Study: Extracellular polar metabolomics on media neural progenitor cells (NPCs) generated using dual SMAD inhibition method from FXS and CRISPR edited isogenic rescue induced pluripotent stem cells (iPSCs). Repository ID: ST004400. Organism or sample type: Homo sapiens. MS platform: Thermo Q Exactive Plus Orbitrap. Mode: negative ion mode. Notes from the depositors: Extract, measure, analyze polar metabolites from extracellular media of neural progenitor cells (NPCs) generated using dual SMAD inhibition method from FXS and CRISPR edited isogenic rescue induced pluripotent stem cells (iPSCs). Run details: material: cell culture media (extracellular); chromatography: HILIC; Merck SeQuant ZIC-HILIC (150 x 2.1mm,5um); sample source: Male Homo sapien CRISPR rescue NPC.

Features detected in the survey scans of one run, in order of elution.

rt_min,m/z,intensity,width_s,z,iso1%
4.59,187.073,9.2e4,32,-,-
4.59,155.045,8.9e4,24,-,-
4.59,154.061,8.6e4,13,-,-
4.59,186.041,7.5e4,13,-,-
4.59,170.081,6.3e4,7,-,-
4.59,139.061,5.9e4,6,-,-
4.61,199.073,1.5e5,77,-,-
4.61,176.082,1.5e5,72,-,-
4.61,172.969,9.2e4,13,-,-
4.61,326.125,7.9e4,24,-,-
4.61,190.061,7.7e4,24,-,-
4.61,251.078,6.1e4,14,-,-
4.61,168.041,6.0e4,14,-,-
4.63,130.050,1.4e5,29,-,-
4.63,146.046,9.2e4,19,-,-
4.63,115.029,8.9e4,7,-,-
4.63,94.976,8.6e4,7,-,-
4.63,138.055,8.3e4,13,-,-
4.63,216.052,7.1e4,11,-,-
4.66,157.013,7.3e4,16,-,-
4.66,149.071,7.0e4,10,-,-
4.66,235.075,6.8e4,22,-,-
4.66,114.935,6.8e4,10,-,-
4.68,166.017,3.7e5,21,-,-
4.68,110.043,1.6e5,85,-,-
4.68,140.034,1.3e5,120,-,-
4.68,100.998,8.4e4,7,-,-
4.68,190.017,8.2e4,17,-,-
4.68,139.014,7.6e4,11,-,-
4.68,143.070,7.2e4,16,-,-
4.68,154.086,6.9e4,11,-,-
4.68,106.044,6.8e4,6,-,-
4.71,120.065,5.0e5,109,-,-
4.71,190.036,2.3e5,22,-,-
4.71,113.034,1.9e5,72,-,-
4.71,115.050,1.3e5,14,-,-
4.71,114.055,1.1e5,125,-,-
4.71,164.057,9.9e4,13,-,-
4.71,84.019,9.4e4,6,-,-
4.71,117.927,6.7e4,10,-,-
